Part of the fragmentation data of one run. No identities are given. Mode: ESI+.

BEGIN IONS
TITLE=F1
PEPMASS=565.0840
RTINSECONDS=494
116.968 2
195.035 23
252.952 1
268.948 3
295.004 1
310.997 5
329.006 11
353.047 3
371.055 100
565.083 10
END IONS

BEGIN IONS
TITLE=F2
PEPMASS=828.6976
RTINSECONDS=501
184.073 19
185.076 2
264.267 3
384.388 1
618.616 1
630.615 7
632.632 1
648.626 8
666.638 1
770.603 2
779.610 1
799.132 1
810.678 20
815.696 2
816.701 2
817.703 3
818.709 1
828.692 100
END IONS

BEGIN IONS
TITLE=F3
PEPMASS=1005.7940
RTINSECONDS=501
184.071 3
280.264 3
282.279 48
308.293 44
583.508 21
609.517 28
611.536 6
646.647 3
722.489 2
722.513 4
748.521 10
811.602 17
811.657 5
811.685 2
837.680 11
839.662 3
988.763 100
1005.796 23
END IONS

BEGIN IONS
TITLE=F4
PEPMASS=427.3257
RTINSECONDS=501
86.095 2
104.104 1
118.922 2
162.947 12
180.957 2
184.072 1
222.016 4
232.988 1
240.037 2
250.986 1
264.271 11
295.203 2
376.391 1
406.344 2
418.322 30
418.823 2
424.342 1
427.329 100
END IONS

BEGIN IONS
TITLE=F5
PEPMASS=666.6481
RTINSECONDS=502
59.063 7
60.048 1
262.255 1
263.260 1
264.258 1
280.260 1
282.277 2
311.293 3
337.273 4
339.322 1
369.345 9
590.570 3
630.601 2
630.630 2
631.560 13
648.629 22
649.562 1
666.643 100
END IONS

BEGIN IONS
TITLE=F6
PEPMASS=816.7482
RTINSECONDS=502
86.098 2
125.000 5
184.074 100
185.077 37
739.613 1
758.567 9
798.693 17
814.076 10
END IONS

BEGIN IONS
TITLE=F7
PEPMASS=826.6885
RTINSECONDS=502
184.074 33
185.077 1
654.616 16
767.604 1
768.583 3
778.607 30
779.608 3
815.699 100
816.699 9
END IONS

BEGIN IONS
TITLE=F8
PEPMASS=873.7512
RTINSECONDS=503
184.074 16
797.687 1
815.698 100
873.751 16
END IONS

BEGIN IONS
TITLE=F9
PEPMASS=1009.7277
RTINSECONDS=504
184.073 12
815.698 100
837.682 1
1009.722 23
END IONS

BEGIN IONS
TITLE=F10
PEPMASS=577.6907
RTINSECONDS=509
195.035 15
542.920 100
END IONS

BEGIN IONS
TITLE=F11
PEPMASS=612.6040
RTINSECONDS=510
123.126 1
135.114 2
257.252 2
264.268 24
265.249 2
313.273 51
339.290 35
341.300 2
577.515 100
579.537 3
594.580 2
594.602 4
594.622 4
595.498 5
595.530 7
612.608 43
END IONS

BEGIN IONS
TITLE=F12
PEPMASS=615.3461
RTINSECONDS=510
239.237 2
240.240 1
267.267 1
268.272 1
313.274 18
314.277 16
341.304 17
342.308 19
578.672 3
579.532 17
580.533 100
582.113 3
598.546 5
END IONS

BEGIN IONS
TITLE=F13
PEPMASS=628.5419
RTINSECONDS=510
341.012 5
341.299 12
355.068 8
355.082 7
355.285 50
371.096 22
383.313 42
411.347 19
415.254 4
439.373 18
467.401 8
495.437 4
523.470 43
551.504 12
579.518 5
611.518 21
619.524 42
628.544 100
END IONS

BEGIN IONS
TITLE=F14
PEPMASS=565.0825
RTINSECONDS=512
116.969 3
159.017 1
195.036 26
268.949 3
295.003 1
310.997 5
329.007 12
353.045 3
371.054 100
565.077 8
END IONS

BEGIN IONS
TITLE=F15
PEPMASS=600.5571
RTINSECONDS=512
252.268 14
313.279 6
314.283 13
315.274 7
327.281 3
342.317 3
343.314 12
344.315 3
383.316 6
383.333 3
439.383 6
565.512 39
565.537 12
582.542 100
583.447 3
583.573 3
591.861 4
600.551 3
END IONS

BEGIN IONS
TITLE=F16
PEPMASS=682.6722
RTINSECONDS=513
59.064 37
60.068 3
264.266 6
265.277 1
313.270 3
341.301 2
342.311 4
382.303 1
383.307 1
497.265 1
552.344 1
553.324 2
605.582 1
606.611 3
609.388 3
665.431 4
665.461 7
682.665 100
END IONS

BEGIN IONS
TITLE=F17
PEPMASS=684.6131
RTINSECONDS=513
59.062 1
88.077 17
264.270 1
280.256 1
282.283 1
298.270 1
313.271 1
316.290 1
341.014 2
467.364 1
495.446 1
523.470 1
623.602 1
623.616 1
630.619 1
648.615 5
666.638 14
684.621 100
END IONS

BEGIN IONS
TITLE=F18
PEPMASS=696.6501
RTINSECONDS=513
83.087 3
100.113 40
295.194 4
296.196 3
311.289 1
323.224 6
324.228 5
341.236 1
351.218 1
369.348 1
379.245 1
380.251 1
581.536 14
635.478 1
635.513 1
636.490 23
694.422 1
696.645 100
END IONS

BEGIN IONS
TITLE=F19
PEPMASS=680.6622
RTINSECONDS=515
59.063 15
369.352 1
381.298 1
383.313 2
407.316 1
495.263 2
551.323 3
575.505 1
603.524 1
604.598 4
607.378 2
607.400 2
621.054 1
662.607 1
662.643 2
663.449 11
670.603 1
680.663 100
END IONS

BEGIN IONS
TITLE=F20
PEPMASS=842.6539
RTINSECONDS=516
116.969 4
184.073 42
185.076 5
195.037 100
217.019 1
612.611 2
630.609 5
630.990 2
648.537 2
662.638 1
701.640 2
782.542 1
784.577 24
824.686 1
824.708 3
839.984 2
END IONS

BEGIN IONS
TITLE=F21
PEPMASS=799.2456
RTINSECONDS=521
59.063 3
184.074 2
217.018 58
393.037 3
411.047 100
587.060 6
605.074 31
781.083 2
799.247 34
END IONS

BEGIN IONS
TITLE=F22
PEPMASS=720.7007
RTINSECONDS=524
59.063 9
184.073 1
264.270 1
369.351 1
579.532 12
605.546 1
633.564 1
635.555 2
644.637 4
662.509 1
720.693 100
END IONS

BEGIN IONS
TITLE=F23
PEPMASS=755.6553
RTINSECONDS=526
59.063 10
295.194 2
453.346 2
454.352 3
481.384 2
482.388 2
580.543 2
634.542 1
635.486 9
636.481 2
640.565 1
670.612 3
695.509 20
695.554 2
696.537 3
738.534 1
738.625 3
755.645 100
END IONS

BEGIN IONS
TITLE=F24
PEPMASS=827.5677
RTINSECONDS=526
184.074 44
217.019 48
264.267 2
633.543 100
658.620 2
686.646 2
759.605 2
765.563 4
767.501 3
767.541 3
767.591 7
769.600 9
779.604 2
809.697 10
809.734 3
815.667 2
825.001 2
827.570 98
END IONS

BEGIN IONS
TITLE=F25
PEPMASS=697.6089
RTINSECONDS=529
59.063 18
147.119 2
161.131 2
162.138 2
175.148 1
293.209 6
294.214 4
311.221 5
312.225 6
369.350 45
370.355 57
580.533 2
582.539 11
658.619 2
680.424 2
680.568 12
680.622 2
697.607 100
END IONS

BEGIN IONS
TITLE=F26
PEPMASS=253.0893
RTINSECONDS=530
59.063 44
88.937 2
114.953 3
116.969 70
134.979 6
152.988 3
195.036 100
253.089 13
END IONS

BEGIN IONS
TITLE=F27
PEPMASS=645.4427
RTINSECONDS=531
285.273 2
286.288 1
287.284 1
341.304 24
342.307 41
343.312 43
344.312 22
607.560 6
608.565 4
609.567 9
609.607 1
610.574 100
628.585 6
645.441 35
END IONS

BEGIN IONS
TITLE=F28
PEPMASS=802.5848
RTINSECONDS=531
179.003 2
184.073 23
185.075 3
247.065 2
261.078 2
267.265 7
285.281 3
341.304 48
359.315 70
427.251 100
483.383 24
608.566 3
661.651 1
742.493 2
744.588 3
767.557 4
785.552 14
802.591 23
END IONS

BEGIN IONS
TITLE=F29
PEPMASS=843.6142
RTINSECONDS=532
59.063 5
125.001 2
184.073 100
217.018 27
218.021 9
647.563 4
648.557 12
649.563 43
723.540 8
783.577 3
785.578 4
825.714 3
825.737 3
END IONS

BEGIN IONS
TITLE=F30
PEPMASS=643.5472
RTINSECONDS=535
267.269 4
268.272 3
341.304 42
342.308 42
606.619 6
607.565 16
608.566 100
609.606 7
609.634 2
609.829 2
609.882 2
609.973 6
610.019 3
610.185 10
610.375 9
610.563 6
610.747 2
626.578 7
END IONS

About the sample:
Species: Homo sapiens
Method: positive mode QTOF
Material: fasted plasma
Clinical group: bipolar disorder (type I)
Title: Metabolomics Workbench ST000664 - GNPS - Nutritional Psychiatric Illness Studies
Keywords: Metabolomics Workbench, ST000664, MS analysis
